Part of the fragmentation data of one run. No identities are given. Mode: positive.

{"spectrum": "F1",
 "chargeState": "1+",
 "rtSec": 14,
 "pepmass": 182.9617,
 "msms": [[162.9938,100],[134.9988,88],[153.0094,60],[172.9780,13],[116.9882,8],[144.9831,6],[105.0033,4]]}

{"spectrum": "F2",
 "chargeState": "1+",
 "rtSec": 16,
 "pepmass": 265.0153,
 "msms": [[112.8957,100],[218.9838,61],[122.0712,12],[247.0155,10],[241.9992,7],[200.9732,6],[122.9242,5],[162.9921,5],[98.9757,4],[190.9881,4],[70.0655,4],[158.9964,4],[177.0070,4],[84.0809,4],[116.0706,3],[144.0477,3],[73.0287,3],[144.9807,3],[116.9862,3],[97.0285,3],[219.0197,3],[196.8783,2]]}

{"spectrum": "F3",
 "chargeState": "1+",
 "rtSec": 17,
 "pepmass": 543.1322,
 "msms": [[543.1325,100],[381.0787,11],[485.2983,10],[112.8957,9],[75.9388,5]]}

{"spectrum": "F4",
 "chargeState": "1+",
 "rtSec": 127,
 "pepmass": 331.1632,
 "msms": [[331.1628,100],[129.1018,12],[84.0810,12],[86.0963,10],[70.0654,8],[72.0812,5],[237.1261,5],[166.1752,5]]}

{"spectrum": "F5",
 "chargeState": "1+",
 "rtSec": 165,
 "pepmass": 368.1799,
 "msms": [[368.1784,100],[86.0964,12],[120.0809,9],[70.0652,8],[72.0810,7],[338.1695,6],[290.2324,6],[288.7172,5]]}

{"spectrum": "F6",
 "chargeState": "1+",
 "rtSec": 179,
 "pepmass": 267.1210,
 "msms": [[267.1208,100],[107.0492,17],[249.1143,8],[223.0167,8],[126.9576,6]]}

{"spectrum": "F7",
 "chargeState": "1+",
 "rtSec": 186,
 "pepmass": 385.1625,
 "msms": [[385.1629,100],[367.0270,10],[70.0655,10],[84.0810,9],[207.0913,8],[120.0806,8],[225.7776,8],[183.9519,7],[314.8428,7],[359.2258,6],[129.8499,6],[65.0925,5]]}

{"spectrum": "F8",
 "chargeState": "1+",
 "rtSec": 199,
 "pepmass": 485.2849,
 "msms": [[485.2850,100],[157.0609,58],[111.0554,35],[243.2062,7],[254.8947,6]]}

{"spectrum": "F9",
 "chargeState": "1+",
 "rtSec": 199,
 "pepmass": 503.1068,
 "msms": [[158.9966,100],[177.0070,73],[219.0176,54],[185.0120,49],[237.0274,39],[363.0597,30],[203.0226,26],[98.9754,24],[503.1082,19],[161.0125,17],[381.0719,16],[345.0498,15],[201.0057,14],[143.0010,14],[243.0168,13],[245.0347,12],[333.1807,12],[116.9858,11],[86.0966,9],[328.3505,8],[209.1046,7],[385.2475,7]]}

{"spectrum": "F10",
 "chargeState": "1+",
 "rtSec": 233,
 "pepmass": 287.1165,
 "msms": [[287.1167,100],[269.1062,61],[251.0959,13],[231.0909,3],[71.8944,1]]}

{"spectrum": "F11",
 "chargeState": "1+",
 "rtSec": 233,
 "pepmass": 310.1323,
 "msms": [[287.1168,100],[305.1275,100],[269.1062,57],[251.0950,9],[231.0907,2]]}

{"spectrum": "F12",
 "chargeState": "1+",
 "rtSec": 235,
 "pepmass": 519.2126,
 "msms": [[334.1075,100],[459.1942,24],[394.1301,21],[376.1182,17],[519.2131,13],[140.0680,12],[316.0986,6],[501.2004,5],[185.9711,5],[111.0598,3],[89.1157,3]]}

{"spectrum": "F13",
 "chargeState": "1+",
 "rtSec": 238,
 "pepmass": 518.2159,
 "msms": [[477.1893,100],[162.1128,31],[140.0681,22],[387.0743,7],[202.1154,7],[474.5645,7],[194.1473,6]]}

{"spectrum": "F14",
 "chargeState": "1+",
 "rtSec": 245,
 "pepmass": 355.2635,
 "msms": [[355.2660,100],[337.2539,18],[159.1172,16],[133.1011,14],[147.1167,13],[107.0855,13],[95.0857,12],[213.1650,11],[319.2432,10],[145.1016,9],[135.1169,9],[81.0701,9],[119.0850,9],[131.0865,9],[93.0700,8],[173.1322,8],[109.1011,7],[68.9899,7],[105.0697,7],[107.0693,7],[230.8085,6],[205.2367,6]]}

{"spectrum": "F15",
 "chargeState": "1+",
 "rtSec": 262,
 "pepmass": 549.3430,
 "msms": [[180.1019,100],[257.1650,31],[134.0963,16],[153.0479,6],[54.0733,6]]}

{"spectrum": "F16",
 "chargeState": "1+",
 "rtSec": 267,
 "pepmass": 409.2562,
 "msms": [[409.2576,100],[72.0809,13],[321.1682,11],[114.0917,10],[367.4240,7],[177.9975,6],[128.1505,5]]}

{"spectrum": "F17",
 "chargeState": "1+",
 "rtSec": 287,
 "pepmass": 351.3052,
 "msms": [[351.3079,100],[229.0757,28],[95.0856,18],[133.1021,18],[149.1327,18],[161.1333,14],[109.1012,13],[215.1794,12],[94.0489,12],[69.9431,9]]}

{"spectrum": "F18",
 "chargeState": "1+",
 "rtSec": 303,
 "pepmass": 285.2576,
 "msms": [[285.2597,100],[189.1641,27],[81.0701,25],[95.0857,23],[175.1481,23],[149.1329,22],[203.1800,21],[109.1013,20],[161.1327,20],[135.1171,15],[123.1171,15],[163.1485,14],[121.1012,14],[107.0857,12],[83.0858,11],[261.8946,10],[147.1172,9],[233.8999,8],[133.1013,8],[119.0857,8],[215.1798,7],[67.0547,6]]}

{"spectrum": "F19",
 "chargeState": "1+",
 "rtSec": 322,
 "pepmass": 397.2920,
 "msms": [[397.2923,100],[379.3143,17],[337.2736,12],[213.8834,8]]}

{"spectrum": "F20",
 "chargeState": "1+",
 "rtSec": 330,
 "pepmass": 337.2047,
 "msms": [[337.2054,100],[319.1952,42],[243.0896,19],[189.0054,10],[259.1201,5],[174.9904,5],[233.1720,4],[261.1006,4],[203.2458,4],[125.0209,4],[193.1193,4],[55.9672,3]]}

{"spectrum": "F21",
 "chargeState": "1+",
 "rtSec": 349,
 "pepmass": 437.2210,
 "msms": [[373.1883,100],[378.1847,54],[215.0580,52],[337.1835,49],[271.0841,40],[396.1978,39],[332.1813,37],[355.1919,34],[189.0054,21],[414.2091,18],[350.1915,16],[289.0943,15],[284.0918,14],[299.1143,14],[335.1683,13],[266.0972,12],[203.0211,12],[391.1998,11],[173.0110,10],[252.0801,9],[187.0273,8],[177.0059,7]]}

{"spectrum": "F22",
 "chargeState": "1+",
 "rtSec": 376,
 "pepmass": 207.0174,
 "msms": [[115.9641,100],[133.9746,43],[184.0016,20],[165.9909,8],[156.9905,5],[116.9719,5]]}

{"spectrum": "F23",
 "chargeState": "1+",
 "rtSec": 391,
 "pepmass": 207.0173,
 "msms": [[115.9641,100],[133.9746,44],[184.0016,19],[165.9910,9],[156.9909,5],[116.9720,5],[189.1636,2]]}

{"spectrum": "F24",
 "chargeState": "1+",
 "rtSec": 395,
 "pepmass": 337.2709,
 "msms": [[337.2715,100],[189.0056,39],[267.0887,15],[203.0214,15],[174.9901,14],[185.0108,11],[225.0417,9],[269.1046,8],[335.1513,7],[239.0585,6],[199.0260,6],[170.9954,6],[157.0154,6],[169.0156,5],[171.0313,5],[217.0369,5],[131.0001,4],[229.0378,4],[201.0058,4],[213.0419,4],[181.0525,4],[143.0001,4]]}

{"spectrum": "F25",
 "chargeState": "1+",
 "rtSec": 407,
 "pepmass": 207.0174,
 "msms": [[115.9641,100],[133.9746,46],[184.0016,21],[165.9910,9],[156.9907,5],[116.9719,5]]}

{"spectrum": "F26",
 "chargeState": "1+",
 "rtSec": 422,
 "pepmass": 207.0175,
 "msms": [[115.9641,100],[133.9746,42],[184.0016,20],[165.9911,8],[156.9906,5],[116.9719,5]]}

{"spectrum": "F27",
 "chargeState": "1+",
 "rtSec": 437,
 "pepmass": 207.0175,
 "msms": [[115.9641,100],[133.9746,46],[184.0016,17],[165.9911,9],[116.9719,5],[156.9904,5]]}

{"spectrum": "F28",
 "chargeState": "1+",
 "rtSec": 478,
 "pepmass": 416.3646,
 "msms": [[151.0755,100],[416.3654,86],[191.1065,34],[150.0679,21],[152.0833,9],[361.9064,8],[172.1258,7],[81.9428,6]]}

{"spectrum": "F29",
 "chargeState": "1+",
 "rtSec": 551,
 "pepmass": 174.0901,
 "msms": [[174.0904,100],[133.0635,34],[92.0371,25],[140.9544,5]]}

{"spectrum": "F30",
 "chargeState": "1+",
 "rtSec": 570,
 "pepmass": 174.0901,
 "msms": [[174.0903,100],[133.0637,34],[92.0371,26],[147.0797,6],[106.0528,4],[60.8961,4]]}

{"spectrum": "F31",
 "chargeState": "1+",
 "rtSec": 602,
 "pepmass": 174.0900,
 "msms": [[174.0901,100],[133.0636,50],[92.0371,17],[158.0085,7],[94.9655,7],[72.9051,6],[74.0443,6]]}

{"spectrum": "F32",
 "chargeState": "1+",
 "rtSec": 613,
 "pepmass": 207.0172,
 "msms": [[115.9642,100],[133.9747,42],[184.0017,17],[165.9911,8],[156.9908,5],[116.9719,5],[165.1136,4],[124.0870,3],[148.0869,2]]}

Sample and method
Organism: Homo sapiens
Mass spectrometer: Q Exactive
Material: feces
Time: 14 days after diet start
Clinical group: rheumatoid arthritis
Treatment: Rox diet
Title: Pilot Data - Human Rheumatoid arthritis
Keywords: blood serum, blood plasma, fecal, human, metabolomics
